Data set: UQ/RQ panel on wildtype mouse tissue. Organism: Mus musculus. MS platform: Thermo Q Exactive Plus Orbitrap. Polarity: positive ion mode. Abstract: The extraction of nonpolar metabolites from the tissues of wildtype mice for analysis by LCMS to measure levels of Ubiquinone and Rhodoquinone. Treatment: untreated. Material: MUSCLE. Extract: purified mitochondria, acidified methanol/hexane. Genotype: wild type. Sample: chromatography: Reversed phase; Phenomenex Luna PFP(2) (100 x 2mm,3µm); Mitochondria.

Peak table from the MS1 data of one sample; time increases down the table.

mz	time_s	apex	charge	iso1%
858.668	382	1.2e4	-	-
804.779	382	1.8e4	-	-
602.522	383	2.1e4	-	-
880.766	383	3.3e4	1	73
883.675	383	1.6e4	-	-
790.782	383	1.3e4	-	-
855.756	384	2.8e4	1	40
649.430	384	2.0e4	-	-
619.424	384	1.7e4	-	-
652.613	384	1.6e4	-	-
698.652	384	1.3e4	-	-
658.510	385	3.1e4	-	-
910.670	385	2.6e4	-	-
912.711	385	2.3e4	-	-
902.832	385	2.3e4	-	-
642.509	385	2.3e4	-	-
884.677	385	2.1e4	-	-
726.451	385	2.1e4	-	-
760.579	385	2.1e4	1	72
744.589	385	1.8e4	-	-
625.599	385	1.4e4	-	-
733.545	385	1.3e4	-	-
707.488	385	1.3e4	-	-
832.636	385	1.3e4	-	-
797.539	385	1.3e4	-	-
723.509	385	2.9e4	1	46
871.725	385	2.7e4	-	-
609.607	385	2.1e4	-	-
931.764	385	1.8e4	-	-
819.789	385	1.5e4	-	-
823.749	385	1.4e4	-	-
633.636	385	1.3e4	-	-
792.587	386	2.1e4	1	69
690.518	386	1.4e4	-	-
613.616	387	4.4e4	-	-
909.677	387	4.3e4	-	-
669.427	387	3.2e4	-	-
631.545	387	2.8e4	1	22
913.707	387	2.0e4	-	-
933.691	387	1.8e4	-	-
738.543	387	1.8e4	-	-
673.537	387	1.8e4	-	-
615.482	387	1.5e4	-	-
811.564	387	1.5e4	-	-
705.511	387	1.5e4	-	-
864.801	387	1.3e4	-	-
815.652	387	3.3e4	-	-
883.655	387	3.0e4	-	-
608.620	387	2.8e4	-	-
799.685	387	2.3e4	-	-
661.500	387	1.9e4	-	-
819.597	387	1.7e4	-	-
786.596	387	1.6e4	-	-
633.451	387	1.4e4	-	-
858.666	387	1.4e4	-	-
850.782	387	1.3e4	-	-
918.702	387	1.3e4	-	-
622.617	387	1.2e4	-	-
794.737	388	3.0e4	-	-
642.497	388	2.6e4	-	-
618.633	388	2.5e4	1	55
677.488	388	1.9e4	-	-
767.533	388	1.8e4	-	-
795.729	388	1.8e4	-	-
823.767	388	1.6e4	-	-
944.738	388	1.2e4	-	-
792.593	388	2.6e4	-	-
686.619	390	4.2e4	1	42
863.613	390	1.6e4	-	-
800.685	390	1.5e4	-	-
950.822	390	5.0e4	-	-
870.714	390	2.4e4	-	-
703.399	390	2.3e4	-	-
943.721	390	2.0e4	-	-
941.743	390	1.4e4	-	-
836.586	390	1.2e4	-	-
664.622	391	5.2e4	1	55
682.635	391	4.7e4	1	51
971.741	391	3.1e4	1	69
947.728	391	2.3e4	-	-
732.548	391	2.3e4	-	-
730.562	391	2.2e4	-	-
907.660	391	2.0e4	-	-
721.499	391	1.6e4	-	-
652.631	391	2.6e4	-	-
934.870	391	1.3e4	-	-
951.831	392	4.0e4	1	68
955.769	392	3.0e4	1	85
624.599	392	2.8e4	-	-
659.507	392	1.4e4	-	-
946.722	393	4.9e4	-	-
953.854	394	1.9e4	1	71
987.717	394	1.5e4	1	73
918.719	395	1.5e4	-	-
905.752	396	1.7e4	-	-
912.823	396	2.4e4	-	-
767.535	396	1.7e4	-	-
609.596	396	1.6e4	-	-
889.813	397	1.4e4	1	75
700.562	397	1.3e4	-	-
956.783	398	1.5e4	-	-
891.735	398	4.7e4	1	64
909.688	398	3.8e4	-	-
883.673	398	2.8e4	-	-
726.457	398	2.6e4	-	-
933.705	398	2.0e4	-	-
608.604	398	1.9e4	-	-
619.424	398	1.6e4	-	-
851.722	398	1.4e4	-	-
748.557	399	1.7e4	-	-
601.473	399	1.6e4	-	-
918.701	399	1.5e4	-	-
698.659	399	3.1e4	-	-
848.795	399	1.7e4	-	-
790.582	399	1.4e4	-	-
890.831	399	1.3e4	-	-
838.769	399	1.2e4	-	-
834.758	400	4.3e4	1	63
839.718	400	3.5e4	-	-
951.663	400	2.6e4	-	-
957.786	400	1.2e4	-	-
974.762	401	2.9e4	1	74
951.696	401	2.5e4	-	-
719.545	401	1.4e4	-	-
855.673	401	2.3e4	1	66
882.680	401	2.3e4	-	-
840.716	402	2.3e4	-	-
841.678	402	1.9e4	1	60
836.759	402	1.8e4	-	-
910.684	402	1.8e4	-	-
608.614	403	1.4e4	-	-
829.665	403	1.4e4	1	65
939.708	403	1.2e4	-	-
604.612	404	2.2e4	-	-
974.753	404	1.9e4	-	-
813.713	404	1.7e4	-	-
943.723	404	1.4e4	-	-
936.704	404	1.3e4	-	-
751.525	404	2.1e4	-	-
721.497	404	1.6e4	-	-
693.471	405	1.5e4	-	-
837.760	405	1.2e4	-	-
972.741	406	2.4e4	-	-
957.763	406	1.9e4	-	-
643.517	406	1.8e4	-	-
950.833	407	3.2e4	1	81
637.600	407	1.7e4	-	-
653.629	407	1.2e4	-	-
937.697	407	3.3e4	-	-
832.634	407	1.3e4	-	-
748.549	409	2.2e4	-	-
645.499	409	1.8e4	-	-
776.583	409	1.5e4	-	-
749.540	409	1.2e4	-	-
753.512	409	2.0e4	-	-
973.745	409	1.8e4	-	-
648.472	409	1.7e4	-	-
689.521	409	1.4e4	-	-
928.845	410	4.3e4	-	-
927.834	410	2.8e4	-	-
990.737	410	1.9e4	1	64
679.482	411	3.4e4	-	-
661.504	411	2.3e4	-	-
817.470	411	1.8e4	-	-
967.680	411	1.3e4	-	-
630.619	412	4.1e4	-	-
625.399	412	4.0e4	-	-
713.445	412	2.8e4	-	-
703.416	412	2.7e4	-	-
631.544	412	2.5e4	-	-
885.685	412	2.4e4	-	-
884.681	412	2.3e4	-	-
929.831	412	2.3e4	-	-
605.417	412	2.2e4	-	-
624.594	412	2.1e4	-	-
767.527	412	2.1e4	-	-
891.684	412	2.0e4	1	69
746.558	412	1.7e4	-	-
633.639	412	1.6e4	-	-
673.539	412	1.6e4	-	-
775.577	412	1.6e4	-	-
707.478	412	1.6e4	-	-
941.717	412	1.6e4	-	-
687.411	412	1.4e4	1	34
964.713	412	4.7e4	1	79
669.433	412	2.6e4	-	-
649.440	412	2.4e4	-	-
940.729	412	2.1e4	-	-
677.482	412	2.0e4	-	-
883.681	412	1.8e4	-	-
886.706	412	1.7e4	-	-
878.813	412	1.6e4	-	-
819.595	412	1.3e4	-	-
703.529	412	1.2e4	-	-
677.472	413	2.1e4	-	-
645.507	413	1.8e4	-	-
882.773	414	3.7e4	-	-
639.407	414	1.6e4	-	-
956.867	414	1.4e4	-	-
793.579	414	1.7e4	-	-
633.453	414	1.4e4	-	-
670.420	414	1.2e4	-	-
617.469	415	1.9e4	-	-
703.405	415	1.9e4	-	-
927.816	415	1.7e4	-	-
643.370	415	1.7e4	-	-
735.530	415	1.6e4	-	-
612.505	415	1.5e4	-	-
640.607	415	3.0e4	-	-
904.850	415	1.9e4	-	-
930.853	415	1.4e4	-	-
757.471	415	1.2e4	-	-
650.438	415	1.2e4	-	-
938.697	417	4.8e4	1	71
853.172	417	4.5e4	1	83
874.264	417	2.8e4	1	75
693.471	417	1.8e4	-	-
884.251	417	1.8e4	-	-
914.728	417	1.8e4	-	-
673.525	417	1.7e4	-	-
885.251	417	1.6e4	1	55
776.577	417	1.5e4	-	-
918.694	417	1.4e4	-	-
614.488	417	3.0e4	-	-
883.252	417	1.9e4	-	-
751.519	417	1.7e4	-	-
814.644	417	1.6e4	-	-
925.773	417	1.5e4	-	-
647.459	417	1.4e4	-	-
790.590	417	1.3e4	-	-
796.527	418	2.3e4	-	-
911.688	419	5.2e4	1	66
835.571	419	1.8e4	-	-
791.554	419	1.7e4	-	-
887.683	419	1.5e4	-	-
943.727	419	1.2e4	-	-
885.680	419	2.6e4	-	-
732.559	419	2.3e4	-	-
878.823	419	1.3e4	-	-
899.752	419	1.3e4	-	-
851.796	420	2.3e4	-	-
788.896	420	2.0e4	-	-
762.560	420	1.9e4	-	-
648.468	420	1.6e4	-	-
952.835	420	1.4e4	-	-
928.830	420	1.3e4	-	-
845.690	420	1.4e4	-	-
975.766	420	1.4e4	-	-
957.794	420	1.3e4	-	-
913.688	421	2.8e4	-	-
686.544	421	2.2e4	-	-
879.616	422	4.9e4	-	-
817.449	422	2.2e4	-	-
789.602	422	1.2e4	-	-
953.833	422	1.4e4	1	59
801.703	423	1.3e4	-	-
703.542	423	1.3e4	-	-
751.529	423	2.2e4	-	-
731.494	423	1.4e4	-	-
920.707	424	2.9e4	-	-
726.455	424	2.4e4	-	-
811.566	424	1.2e4	-	-
952.855	425	1.8e4	-	-
700.557	425	1.6e4	-	-
619.433	425	1.5e4	-	-
710.662	425	1.3e4	-	-
644.484	425	3.3e4	-	-
883.665	425	2.1e4	-	-
910.700	425	2.0e4	-	-
781.748	427	3.1e4	1	52
938.714	427	2.1e4	-	-
948.744	427	1.6e4	-	-
933.688	427	1.3e4	-	-
804.818	427	2.0e4	-	-
793.588	427	1.8e4	-	-
767.532	427	1.7e4	-	-
721.503	427	1.7e4	-	-
601.476	427	1.6e4	-	-
924.764	427	1.5e4	-	-
759.758	427	1.4e4	-	-
733.556	427	1.3e4	-	-
814.647	427	1.3e4	-	-
776.788	428	3.1e4	1	57
674.505	428	1.3e4	-	-
935.724	429	2.7e4	-	-
916.847	429	1.5e4	-	-
939.722	429	1.4e4	-	-
915.822	429	1.3e4	-	-
888.806	431	5.2e4	1	66
906.754	431	1.6e4	-	-
951.691	431	1.5e4	-	-
738.541	431	1.4e4	-	-
919.729	431	3.8e4	-	-
645.506	431	1.9e4	-	-
753.517	431	1.9e4	-	-
731.492	431	1.8e4	-	-
879.589	431	1.7e4	-	-
858.666	431	1.5e4	-	-
639.604	431	1.5e4	-	-
815.643	431	1.4e4	-	-
857.668	431	1.4e4	-	-
967.663	431	1.2e4	-	-
869.704	432	4.9e4	-	-
688.524	432	3.4e4	-	-
935.710	432	2.8e4	1	74
871.713	432	2.1e4	-	-
705.511	432	1.3e4	-	-
666.460	432	1.3e4	-	-
862.786	433	4.2e4	1	58
885.696	433	2.9e4	1	53
793.599	433	1.7e4	-	-
791.564	433	1.5e4	-	-
912.717	433	2.5e4	-	-
890.819	433	2.3e4	-	-
898.755	433	1.9e4	-	-
933.690	433	1.5e4	-	-
892.693	433	1.2e4	-	-
868.741	434	3.5e4	-	-
730.562	434	2.1e4	-	-
943.711	434	1.3e4	-	-
832.632	434	1.3e4	-	-
884.704	435	3.8e4	-	-
841.729	435	2.3e4	-	-
912.705	435	2.3e4	-	-
918.699	435	1.6e4	-	-
945.728	435	1.5e4	-	-
682.484	436	2.0e4	-	-
751.534	436	2.0e4	-	-
858.682	436	2.0e4	1	54
857.685	436	1.9e4	-	-
836.777	437	1.8e4	-	-
842.727	437	1.7e4	-	-
864.792	437	1.4e4	-	-
938.717	438	1.6e4	-	-
689.528	438	1.9e4	-	-
659.520	438	1.3e4	-	-
891.685	439	1.9e4	-	-
645.498	439	1.8e4	-	-
689.521	439	1.8e4	-	-
880.618	439	1.4e4	-	-
746.555	439	1.2e4	-	-
626.666	440	3.9e4	1	46
920.706	440	2.7e4	-	-
767.530	440	2.0e4	-	-
868.701	440	1.9e4	-	-
704.524	440	1.8e4	-	-
843.682	440	1.2e4	-	-
677.481	441	2.1e4	-	-
884.678	441	2.0e4	-	-
749.549	441	1.3e4	-	-
819.597	441	1.3e4	-	-
788.605	442	1.7e4	-	-
858.667	442	1.4e4	-	-
920.712	444	2.1e4	-	-
788.614	444	1.9e4	-	-
656.525	444	1.8e4	-	-
891.689	444	1.7e4	1	80
700.556	444	1.7e4	-	-
835.572	444	1.6e4	-	-
619.428	444	1.4e4	-	-
645.507	444	1.4e4	-	-
721.497	444	1.4e4	-	-
968.719	444	1.4e4	-	-
677.471	444	2.2e4	-	-
965.724	445	4.2e4	-	-
928.847	446	4.3e4	1	68
967.725	446	3.1e4	1	48
931.854	446	2.0e4	-	-
992.744	446	2.0e4	1	77
991.743	446	1.4e4	-	-
659.513	447	1.6e4	-	-
880.616	447	1.5e4	-	-
775.585	447	1.4e4	-	-
761.576	447	1.3e4	-	-
642.513	447	3.1e4	-	-
629.501	447	1.5e4	-	-
776.577	447	1.5e4	-	-
966.732	449	3.4e4	-	-
905.849	449	2.8e4	-	-
958.880	449	1.3e4	-	-
635.468	449	2.6e4	1	33
885.679	449	1.6e4	-	-
879.626	450	2.1e4	-	-
753.511	450	2.0e4	-	-
884.764	450	1.8e4	-	-
693.468	450	1.7e4	-	-
749.549	450	1.4e4	-	-
687.552	450	1.3e4	-	-
939.713	451	4.5e4	-	-
975.765	451	1.6e4	-	-
652.451	451	1.4e4	-	-
651.450	451	1.7e4	-	-
943.718	451	1.5e4	-	-
906.846	451	1.3e4	-	-
757.464	451	1.3e4	-	-
917.702	452	2.1e4	-	-
817.472	452	1.7e4	-	-
912.716	452	1.8e4	-	-
648.471	452	1.4e4	-	-
622.438	452	1.4e4	-	-
